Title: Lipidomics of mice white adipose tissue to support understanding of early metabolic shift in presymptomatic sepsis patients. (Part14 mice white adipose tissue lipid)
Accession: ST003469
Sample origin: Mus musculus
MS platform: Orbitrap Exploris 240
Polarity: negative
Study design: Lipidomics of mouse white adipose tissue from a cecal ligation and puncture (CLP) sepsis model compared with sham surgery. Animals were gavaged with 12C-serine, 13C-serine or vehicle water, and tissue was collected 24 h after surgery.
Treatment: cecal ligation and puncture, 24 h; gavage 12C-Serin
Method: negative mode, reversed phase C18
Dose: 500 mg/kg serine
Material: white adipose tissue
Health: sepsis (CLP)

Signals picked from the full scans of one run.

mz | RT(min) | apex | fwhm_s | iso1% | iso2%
719.081 | 5.16 | 1.3e5 | 6 | - | -
1001.128 | 5.16 | 1.3e5 | 6 | 47 | 42
788.073 | 5.17 | 6.5e5 | 5 | 60 | 69
778.044 | 5.17 | 3.7e5 | 5 | 58 | 92
256.955 | 5.17 | 3.6e5 | 77 | - | -
702.030 | 5.17 | 3.1e5 | 5 | 44 | -
798.101 | 5.17 | 2.2e5 | 5 | 55 | 52
721.077 | 5.17 | 2.1e5 | 5 | 71 | -
792.071 | 5.17 | 2.1e5 | 5 | 55 | -
782.041 | 5.17 | 1.8e5 | 5 | 51 | 40
745.114 | 5.17 | 1.7e5 | 6 | 64 | 69
691.155 | 5.17 | 1.6e5 | 4 | - | -
817.157 | 5.17 | 1.3e5 | 15 | 77 | -
663.084 | 5.17 | 1.2e5 | 6 | - | -
563.129 | 5.18 | 1.1e6 | 5 | 50 | 36
695.994 | 5.18 | 8.7e5 | 6 | 53 | 58
667.135 | 5.18 | 8.3e5 | 5 | 54 | 41
693.997 | 5.18 | 7.5e5 | 5 | 53 | -
769.147 | 5.18 | 3.7e5 | 5 | 65 | 47
756.005 | 5.18 | 2.7e5 | 5 | 47 | 45
754.008 | 5.18 | 2.4e5 | 6 | 44 | -
774.065 | 5.18 | 2.3e5 | 5 | 74 | 53
299.002 | 5.18 | 2.1e5 | 75 | - | -
709.181 | 5.18 | 1.8e5 | 5 | 64 | 47
257.819 | 5.18 | 1.6e5 | 68 | - | -
689.157 | 5.18 | 1.4e5 | 5 | 64 | -
728.108 | 5.19 | 9.9e5 | 6 | 58 | 72
718.047 | 5.19 | 9.2e5 | 6 | 35 | 9
764.037 | 5.19 | 6.8e5 | 5 | 50 | 62
738.135 | 5.19 | 5.5e5 | 5 | 62 | 40
712.058 | 5.19 | 3.2e5 | 6 | 59 | -
461.116 | 5.19 | 2.0e5 | 7 | - | -
579.161 | 5.19 | 1.6e5 | 5 | 52 | -
686.060 | 5.19 | 1.6e5 | 6 | 62 | 66
653.180 | 5.19 | 1.5e5 | 5 | 55 | -
623.168 | 5.19 | 1.4e5 | 4 | 62 | 38
221.842 | 5.20 | 4.7e5 | 75 | - | -
720.079 | 5.20 | 2.8e5 | 5 | - | -
493.242 | 5.20 | 1.9e5 | 77 | - | -
727.033 | 5.20 | 1.9e5 | 6 | 50 | 91
818.066 | 5.20 | 1.8e5 | 14 | - | -
255.822 | 5.20 | 1.7e5 | 22 | - | -
662.083 | 5.20 | 1.5e5 | 6 | - | -
671.099 | 5.21 | 6.1e5 | 5 | 58 | 44
914.009 | 5.21 | 3.9e5 | 5 | 67 | 107
906.112 | 5.21 | 2.1e5 | 5 | 81 | -
696.093 | 5.21 | 1.4e5 | 6 | - | -
934.085 | 5.21 | 1.3e5 | 7 | 88 | 75
210.950 | 5.22 | 3.9e5 | 77 | - | -
924.042 | 5.22 | 2.4e5 | 5 | 78 | 80
996.096 | 5.22 | 1.5e5 | 7 | 69 | -
859.132 | 5.22 | 1.4e5 | 6 | 43 | -
998.094 | 5.24 | 1.7e5 | 5 | 61 | 34
544.173 | 5.25 | 4.8e5 | 5 | 31 | 93
548.167 | 5.25 | 1.5e5 | 5 | - | -
263.889 | 5.25 | 1.3e5 | 69 | - | -
502.138 | 5.27 | 1.7e5 | 34 | 32 | -
838.011 | 5.28 | 7.4e5 | 5 | 63 | 99
829.115 | 5.28 | 2.4e5 | 5 | 77 | -
755.114 | 5.29 | 3.2e5 | 4 | 55 | 45
829.981 | 5.29 | 3.1e5 | 5 | 64 | 67
848.040 | 5.29 | 2.4e5 | 5 | 61 | 85
774.038 | 5.29 | 2.3e5 | 5 | 70 | 96
827.983 | 5.29 | 2.2e5 | 4 | 74 | -
365.884 | 5.30 | 1.8e5 | 75 | - | -
902.113 | 5.31 | 3.4e5 | 6 | - | -
904.113 | 5.31 | 3.0e5 | 6 | - | -
655.087 | 5.31 | 2.4e5 | 5 | - | -
810.037 | 5.31 | 1.8e5 | 20 | - | -
917.024 | 5.31 | 1.6e5 | 6 | - | -
885.023 | 5.31 | 1.5e5 | 5 | - | -
203.087 | 5.32 | 6.9e5 | 5 | - | -
891.008 | 5.32 | 5.9e5 | 5 | 52 | 91
815.141 | 5.32 | 4.8e5 | 6 | - | -
816.142 | 5.32 | 4.4e5 | 5 | 56 | -
802.122 | 5.32 | 3.7e5 | 5 | 74 | 56
904.981 | 5.32 | 1.8e5 | 6 | - | -
819.066 | 5.32 | 1.5e5 | 15 | - | -
871.058 | 5.32 | 1.3e5 | 4 | - | -
828.095 | 5.32 | 1.3e5 | 5 | - | -
831.112 | 5.33 | 6.1e5 | 6 | 61 | -
833.034 | 5.33 | 5.3e5 | 5 | 70 | 95
905.978 | 5.33 | 3.3e5 | 5 | 48 | 68
902.039 | 5.33 | 2.6e5 | 5 | - | -
744.051 | 5.33 | 2.5e5 | 6 | - | -
744.227 | 5.33 | 2.2e5 | 5 | - | -
870.945 | 5.33 | 1.5e5 | 5 | - | -
814.140 | 5.33 | 1.5e5 | 5 | - | -
227.493 | 5.33 | 1.5e5 | 5 | - | -
789.144 | 5.34 | 1.2e6 | 5 | - | -
790.145 | 5.34 | 9.7e5 | 5 | 79 | 40
866.007 | 5.34 | 5.4e5 | 6 | 78 | -
653.087 | 5.34 | 3.6e5 | 5 | 41 | -
903.114 | 5.34 | 2.8e5 | 6 | - | -
203.074 | 5.34 | 2.7e5 | 6 | - | -
928.014 | 5.34 | 2.6e5 | 5 | 55 | 84
824.544 | 5.34 | 2.6e5 | 6 | 69 | -
201.071 | 5.34 | 2.0e5 | 5 | - | -
938.043 | 5.34 | 1.8e5 | 5 | - | -
828.154 | 5.34 | 1.8e5 | 5 | - | -
434.872 | 5.34 | 1.7e5 | 79 | - | -
489.829 | 5.34 | 1.5e5 | 43 | - | -
239.903 | 5.34 | 1.4e5 | 11 | - | -
879.091 | 5.34 | 1.3e5 | 5 | - | -
852.037 | 5.34 | 1.2e5 | 7 | - | -
876.038 | 5.36 | 5.9e5 | 6 | 76 | -
946.020 | 5.36 | 2.4e5 | 5 | 50 | 70
903.980 | 5.36 | 1.9e5 | 6 | - | -
420.841 | 5.36 | 1.3e5 | 9 | - | -
220.814 | 5.36 | 1.3e5 | 11 | - | -
745.550 | 5.37 | 4.7e5 | 7 | 55 | -
901.038 | 5.37 | 3.4e5 | 6 | - | -
903.036 | 5.37 | 2.2e5 | 6 | - | -
310.931 | 5.37 | 1.9e5 | 81 | - | -
730.178 | 5.37 | 1.5e5 | 14 | - | -
294.885 | 5.37 | 1.4e5 | 21 | - | -
239.949 | 5.38 | 2.3e5 | 72 | - | -
934.082 | 5.43 | 1.5e5 | 5 | 78 | -
731.177 | 5.43 | 1.3e5 | 22 | - | -
924.057 | 5.44 | 2.3e5 | 6 | 71 | 91
729.178 | 5.44 | 2.3e5 | 23 | - | -
857.182 | 5.44 | 1.7e5 | 5 | - | -
827.226 | 5.44 | 1.4e5 | 6 | 55 | 32
842.127 | 5.45 | 8.4e5 | 5 | 71 | 47
1028.049 | 5.45 | 7.1e5 | 7 | 91 | 101
1020.018 | 5.45 | 5.9e5 | 6 | 69 | 62
1007.148 | 5.45 | 5.5e5 | 6 | 84 | 85
1018.020 | 5.45 | 4.5e5 | 5 | 92 | -
929.132 | 5.45 | 3.6e5 | 5 | 81 | -
818.031 | 5.45 | 3.5e5 | 6 | 50 | -
1438.302 | 5.45 | 3.1e5 | 5 | 129 | -
846.156 | 5.45 | 2.3e5 | 6 | 74 | 100
1038.078 | 5.45 | 2.0e5 | 7 | 101 | 87
830.105 | 5.45 | 1.7e5 | 6 | - | -
856.181 | 5.45 | 1.4e5 | 5 | - | -
1448.330 | 5.45 | 1.2e5 | 4 | 107 | -
803.105 | 5.47 | 5.8e5 | 5 | 71 | 68
956.151 | 5.47 | 4.3e5 | 5 | 83 | 72
931.130 | 5.47 | 4.2e5 | 5 | 61 | 39
785.180 | 5.47 | 3.1e5 | 6 | 65 | 55
297.047 | 5.47 | 2.6e5 | 5 | 24 | -
806.097 | 5.47 | 1.8e5 | 5 | 39 | -
1429.273 | 5.47 | 1.7e5 | 5 | 110 | 102
820.073 | 5.48 | 2.8e5 | 8 | 65 | -
845.076 | 5.48 | 2.4e5 | 6 | 78 | 80
872.053 | 5.48 | 1.6e5 | 7 | 67 | 102
838.119 | 5.48 | 1.3e5 | 5 | 61 | 69
882.053 | 5.49 | 2.7e5 | 6 | 77 | -
341.049 | 5.56 | 2.4e5 | 56 | - | -
894.082 | 5.58 | 5.0e5 | 9 | 64 | 49
884.053 | 5.58 | 3.9e5 | 26 | 69 | -
748.513 | 5.58 | 1.3e5 | 15 | 43 | -
831.112 | 5.58 | 1.2e5 | 6 | - | -
955.121 | 5.58 | 1.2e5 | 7 | 53 | -
857.132 | 5.59 | 8.9e5 | 5 | 86 | -
876.038 | 5.59 | 3.5e5 | 6 | 68 | -
789.144 | 5.59 | 3.3e5 | 5 | 62 | 68
203.087 | 5.59 | 2.4e5 | 6 | - | -
866.008 | 5.59 | 2.2e5 | 5 | 76 | -
901.038 | 5.59 | 2.1e5 | 6 | 60 | 67
815.138 | 5.59 | 1.9e5 | 5 | 68 | 51
833.036 | 5.59 | 1.8e5 | 5 | 59 | 104
905.977 | 5.59 | 1.3e5 | 4 | 51 | 60
779.115 | 5.60 | 8.9e5 | 5 | 72 | 85
806.135 | 5.60 | 7.5e5 | 5 | 75 | 55
902.114 | 5.60 | 2.7e5 | 7 | 74 | 66
891.008 | 5.60 | 2.0e5 | 5 | 76 | 85
928.014 | 5.60 | 1.5e5 | 5 | 59 | 77
948.017 | 5.60 | 1.4e5 | 5 | 55 | -
745.550 | 5.61 | 1.5e5 | 8 | - | -
798.529 | 5.61 | 1.4e5 | 6 | 60 | -
221.889 | 5.64 | 1.4e5 | 68 | - | -
205.840 | 5.65 | 5.4e5 | 48 | - | -
215.868 | 5.65 | 4.3e5 | 47 | - | -
221.025 | 5.65 | 2.5e5 | 77 | - | -
229.921 | 5.65 | 2.3e5 | 47 | - | -
217.866 | 5.66 | 2.8e5 | 70 | - | -
207.837 | 5.67 | 5.8e5 | 48 | - | -
303.939 | 5.67 | 1.9e5 | 40 | - | -
305.936 | 5.68 | 1.2e5 | 41 | - | -
956.154 | 5.70 | 2.6e5 | 6 | 88 | 76
932.130 | 5.70 | 1.2e5 | 9 | - | -
1009.124 | 5.71 | 6.7e5 | 7 | 83 | 77
1018.020 | 5.71 | 6.2e5 | 7 | 89 | -
1038.078 | 5.71 | 4.9e5 | 6 | 81 | 72
1007.148 | 5.71 | 3.1e5 | 9 | 90 | -
1020.018 | 5.72 | 8.7e5 | 7 | 69 | 56
929.132 | 5.72 | 1.7e5 | 10 | 91 | -
1066.025 | 5.72 | 1.5e5 | 6 | 55 | 53
219.845 | 5.74 | 6.5e5 | 76 | - | -
760.492 | 5.77 | 1.4e5 | 7 | 48 | -
868.003 | 5.78 | 3.5e5 | 7 | 73 | 108
789.144 | 5.78 | 2.2e5 | 5 | 64 | 59
862.096 | 5.78 | 1.7e5 | 7 | 80 | 81
801.120 | 5.78 | 1.7e5 | 5 | - | -
779.115 | 5.78 | 1.3e5 | 5 | 58 | 91
927.970 | 5.78 | 1.2e5 | 6 | 83 | -
919.075 | 5.78 | 1.2e5 | 6 | - | -
848.040 | 5.80 | 1.1e6 | 6 | 64 | 79
858.068 | 5.80 | 2.9e5 | 6 | 50 | 44
824.544 | 5.80 | 2.7e5 | 16 | 52 | -
857.131 | 5.80 | 2.1e5 | 6 | 72 | -
929.967 | 5.80 | 1.5e5 | 6 | 55 | 46
874.560 | 5.80 | 1.4e5 | 14 | 64 | -
829.980 | 5.81 | 7.2e5 | 7 | 62 | 65
827.982 | 5.81 | 5.4e5 | 6 | 65 | -
863.163 | 5.81 | 4.1e5 | 5 | 78 | 62
952.051 | 5.81 | 3.3e5 | 5 | 69 | 93
937.999 | 5.81 | 2.5e5 | 5 | 86 | 88
948.024 | 5.81 | 1.6e5 | 6 | 65 | 49
944.020 | 5.82 | 3.1e5 | 6 | 76 | 61
817.158 | 5.82 | 2.5e5 | 6 | 75 | 63
942.024 | 5.82 | 2.3e5 | 5 | 82 | -
746.119 | 5.82 | 1.6e5 | 4 | - | -
979.130 | 5.82 | 1.5e5 | 6 | 80 | 70
988.029 | 5.82 | 1.5e5 | 5 | 80 | 96
774.529 | 5.83 | 3.4e5 | 15 | 47 | 11
979.996 | 5.83 | 1.4e5 | 6 | 75 | 75
747.115 | 5.83 | 1.3e5 | 5 | 52 | -
1026.061 | 5.87 | 1.5e5 | 6 | 89 | -
935.127 | 5.87 | 1.2e5 | 8 | 71 | 41
1038.078 | 5.88 | 9.1e5 | 7 | 83 | 74
1007.148 | 5.88 | 6.9e5 | 7 | 94 | -
956.151 | 5.88 | 4.9e5 | 7 | 78 | 73
929.132 | 5.88 | 4.5e5 | 7 | 77 | 104
849.111 | 5.88 | 2.3e5 | 5 | 76 | 67
1066.025 | 5.88 | 1.6e5 | 5 | 51 | 51
1064.027 | 5.88 | 1.3e5 | 6 | 85 | -
313.968 | 5.88 | 1.2e5 | 40 | - | -
770.013 | 5.91 | 8.3e5 | 6 | 55 | 56
768.016 | 5.91 | 7.1e5 | 6 | 50 | -
798.101 | 5.91 | 2.3e5 | 6 | 55 | 41
788.073 | 5.93 | 1.0e6 | 6 | 61 | 79
882.057 | 5.93 | 2.5e5 | 5 | 75 | -
741.153 | 5.93 | 1.2e5 | 5 | 58 | -
902.113 | 5.95 | 1.6e5 | 11 | - | -
894.083 | 5.96 | 3.4e5 | 11 | - | -
896.083 | 5.96 | 1.5e5 | 12 | - | -
939.161 | 5.98 | 2.8e5 | 7 | 81 | 82
895.084 | 5.99 | 2.6e5 | 11 | - | -
914.009 | 6.00 | 2.0e5 | 6 | 75 | 86
905.110 | 6.00 | 1.8e5 | 6 | 53 | 66
928.016 | 6.00 | 1.7e5 | 7 | 45 | 96
946.019 | 6.00 | 1.5e5 | 6 | - | -
905.978 | 6.01 | 3.7e5 | 6 | 67 | 70
891.010 | 6.01 | 3.3e5 | 6 | 70 | 86
866.007 | 6.01 | 3.2e5 | 6 | 86 | -
831.113 | 6.01 | 2.7e5 | 6 | 76 | 74
903.981 | 6.01 | 2.3e5 | 6 | 74 | -
802.122 | 6.01 | 1.6e5 | 5 | - | -
671.099 | 6.01 | 1.5e5 | 6 | - | -
948.019 | 6.01 | 1.4e5 | 7 | 59 | 41
672.100 | 6.01 | 1.3e5 | 3 | 49 | -
806.135 | 6.02 | 1.1e6 | 6 | 68 | 53
876.039 | 6.02 | 2.8e5 | 7 | 71 | -
815.140 | 6.02 | 2.0e5 | 5 | 71 | -
800.544 | 6.05 | 9.9e5 | 13 | 47 | 14
225.897 | 6.05 | 2.6e5 | 46 | - | -
352.853 | 6.05 | 2.0e5 | 3 | - | -
824.068 | 6.05 | 1.8e5 | 5 | 56 | 59
219.892 | 6.05 | 1.6e5 | 47 | - | -
822.070 | 6.05 | 1.5e5 | 6 | 63 | -
901.038 | 6.05 | 1.3e5 | 7 | 89 | -
903.114 | 6.05 | 1.3e5 | 11 | - | -
695.510 | 6.06 | 1.9e5 | 12 | - | -
956.119 | 6.06 | 1.2e5 | 4 | - | -
954.123 | 6.07 | 2.1e5 | 8 | - | -
1088.016 | 6.07 | 1.5e5 | 6 | 80 | 102
209.834 | 6.08 | 2.2e5 | 69 | - | -
261.892 | 6.08 | 2.1e5 | 48 | - | -
231.917 | 6.08 | 1.6e5 | 41 | - | -
846.011 | 6.11 | 9.9e5 | 3 | 51 | 57
844.014 | 6.11 | 6.6e5 | 3 | 73 | -
852.047 | 6.11 | 1.4e5 | 3 | - | -
817.151 | 6.12 | 2.7e5 | 5 | 82 | 75
880.123 | 6.12 | 2.5e5 | 5 | 55 | -
840.008 | 6.12 | 1.5e5 | 3 | - | -
838.011 | 6.12 | 1.3e5 | 3 | - | -
746.169 | 6.13 | 1.1e6 | 5 | 56 | 40
874.099 | 6.13 | 6.1e5 | 4 | 63 | 41
964.109 | 6.14 | 3.3e5 | 11 | - | -
954.075 | 6.14 | 2.6e5 | 12 | - | -
786.507 | 6.14 | 2.0e5 | 6 | - | -
829.565 | 6.14 | 1.8e5 | 5 | - | -
719.149 | 6.15 | 9.5e5 | 6 | 66 | 83
683.172 | 6.15 | 4.0e5 | 4 | 70 | 65
850.561 | 6.16 | 6.4e5 | 8 | 54 | -
981.076 | 6.16 | 4.6e5 | 13 | - | -
824.544 | 6.16 | 2.9e5 | 6 | - | -
953.177 | 6.16 | 2.7e5 | 10 | - | -
972.097 | 6.18 | 6.0e5 | 12 | 66 | -
828.562 | 6.18 | 5.7e5 | 5 | - | -
1044.119 | 6.18 | 3.4e5 | 8 | - | -
997.161 | 6.18 | 2.7e5 | 10 | - | -
1015.165 | 6.18 | 2.2e5 | 4 | - | -
961.134 | 6.19 | 6.5e5 | 4 | 66 | 49
960.135 | 6.19 | 5.3e5 | 5 | - | -
203.074 | 6.19 | 5.1e5 | 8 | - | -
991.105 | 6.19 | 2.5e5 | 8 | - | -
1034.089 | 6.19 | 2.5e5 | 11 | - | -
227.494 | 6.19 | 2.5e5 | 7 | - | -
378.918 | 6.19 | 1.9e5 | 14 | - | -
994.048 | 6.20 | 8.7e5 | 13 | - | -
997.046 | 6.20 | 4.8e5 | 14 | - | -
913.193 | 6.20 | 4.4e5 | 7 | - | -
965.109 | 6.20 | 2.8e5 | 12 | - | -
1020.082 | 6.20 | 2.6e5 | 11 | - | -
946.203 | 6.21 | 6.8e5 | 7 | - | -
803.104 | 6.21 | 6.7e5 | 5 | - | -
804.106 | 6.21 | 6.6e5 | 5 | 60 | -
980.077 | 6.21 | 4.7e5 | 10 | - | -
979.078 | 6.21 | 4.6e5 | 5 | - | -
1026.114 | 6.21 | 4.4e5 | 10 | 67 | 77
201.071 | 6.21 | 3.5e5 | 6 | - | -
736.492 | 6.21 | 3.4e5 | 5 | - | -
921.104 | 6.21 | 3.2e5 | 8 | - | -
911.194 | 6.21 | 3.0e5 | 6 | 73 | -
1045.118 | 6.21 | 2.7e5 | 8 | - | -
939.214 | 6.21 | 2.6e5 | 5 | - | -
989.209 | 6.21 | 2.4e5 | 8 | - | -
989.108 | 6.21 | 2.4e5 | 11 | - | -
219.307 | 6.21 | 2.1e5 | 6 | - | -
931.133 | 6.22 | 6.9e5 | 5 | 75 | 68
945.203 | 6.22 | 6.7e5 | 8 | - | -
902.215 | 6.22 | 6.3e5 | 5 | - | -
953.121 | 6.22 | 5.5e5 | 8 | 90 | 75
1046.118 | 6.22 | 4.2e5 | 5 | - | -
922.106 | 6.22 | 3.8e5 | 7 | - | -
981.135 | 6.22 | 2.7e5 | 9 | - | -
873.180 | 6.23 | 6.6e5 | 7 | 54 | -
991.190 | 6.23 | 3.3e5 | 8 | - | -
983.081 | 6.23 | 3.2e5 | 8 | 79 | -
998.159 | 6.23 | 1.6e5 | 10 | - | -
923.105 | 6.24 | 4.3e5 | 7 | - | -
982.078 | 6.24 | 2.8e5 | 13 | - | -
803.195 | 6.24 | 2.3e5 | 10 | - | -
863.162 | 6.25 | 1.5e5 | 5 | - | -
1016.084 | 6.26 | 5.0e5 | 11 | 85 | 99
804.196 | 6.26 | 2.1e5 | 8 | 59 | -
321.904 | 6.26 | 1.3e5 | 3 | - | -
955.074 | 6.28 | 2.6e5 | 3 | - | -
995.048 | 6.30 | 6.1e5 | 14 | 96 | -
992.050 | 6.30 | 5.2e5 | 14 | 78 | -
718.481 | 6.30 | 4.5e5 | 7 | 47 | -
998.044 | 6.30 | 2.5e5 | 14 | - | -
1016.161 | 6.30 | 1.7e5 | 3 | 89 | -
778.043 | 6.31 | 2.9e5 | 5 | - | -
788.073 | 6.31 | 2.4e5 | 5 | - | -
780.042 | 6.32 | 2.5e5 | 5 | - | -
790.072 | 6.32 | 2.0e5 | 5 | - | -
769.148 | 6.33 | 2.6e5 | 5 | 73 | -
614.131 | 6.33 | 2.1e5 | 7 | - | -
227.492 | 6.33 | 1.5e5 | 7 | - | -
816.071 | 6.34 | 5.2e5 | 7 | 74 | -
1367.350 | 6.34 | 3.6e5 | 5 | 126 | 110
773.069 | 6.34 | 2.7e5 | 6 | 77 | 73
868.049 | 6.34 | 2.3e5 | 7 | 84 | -
639.127 | 6.34 | 2.2e5 | 8 | - | -
813.192 | 6.34 | 2.0e5 | 7 | - | -
835.048 | 6.34 | 1.9e5 | 8 | - | -
857.056 | 6.34 | 1.8e5 | 7 | - | -
878.077 | 6.34 | 1.7e5 | 5 | - | -
754.178 | 6.34 | 1.4e5 | 9 | - | -
771.147 | 6.35 | 4.2e5 | 7 | 52 | 68
870.047 | 6.35 | 2.8e5 | 7 | - | -
742.154 | 6.35 | 2.4e5 | 7 | - | -
845.014 | 6.35 | 2.1e5 | 5 | - | -
570.847 | 6.35 | 2.1e5 | 12 | - | -
294.885 | 6.35 | 1.5e5 | 11 | - | -
789.073 | 6.35 | 1.4e5 | 5 | - | -
202.073 | 6.35 | 1.4e5 | 7 | - | -
806.041 | 6.36 | 6.5e5 | 6 | 60 | -
755.175 | 6.36 | 5.5e5 | 7 | 57 | 62
831.044 | 6.36 | 5.2e5 | 7 | 77 | 109
846.011 | 6.36 | 3.2e5 | 7 | 66 | 61
844.013 | 6.36 | 2.3e5 | 7 | - | -
769.189 | 6.36 | 2.2e5 | 6 | - | -
1420.264 | 6.36 | 2.2e5 | 3 | 93 | -
836.054 | 6.36 | 2.1e5 | 4 | 62 | -
879.077 | 6.36 | 2.0e5 | 6 | 58 | -
842.146 | 6.36 | 1.8e5 | 6 | - | -
640.128 | 6.36 | 1.8e5 | 5 | - | -
826.100 | 6.36 | 1.7e5 | 8 | - | -
867.130 | 6.36 | 1.6e5 | 5 | - | -
896.083 | 6.36 | 1.5e5 | 7 | - | -
884.054 | 6.36 | 1.4e5 | 9 | - | -
836.112 | 6.36 | 1.4e5 | 6 | - | -
832.119 | 6.37 | 3.2e5 | 7 | 61 | 86
1020.018 | 6.37 | 3.1e5 | 7 | - | -
886.052 | 6.37 | 2.9e5 | 7 | - | -
843.149 | 6.37 | 2.1e5 | 7 | 64 | -
768.188 | 6.37 | 1.8e5 | 7 | - | -
766.096 | 6.37 | 1.7e5 | 5 | - | -
727.107 | 6.38 | 7.3e5 | 7 | - | -
841.071 | 6.38 | 3.1e5 | 6 | 60 | 58
888.051 | 6.38 | 1.9e5 | 7 | - | -
855.052 | 6.38 | 1.4e5 | 4 | - | -
641.126 | 6.38 | 1.4e5 | 6 | - | -
263.889 | 6.38 | 1.3e5 | 12 | - | -
728.108 | 6.39 | 6.3e5 | 5 | - | -
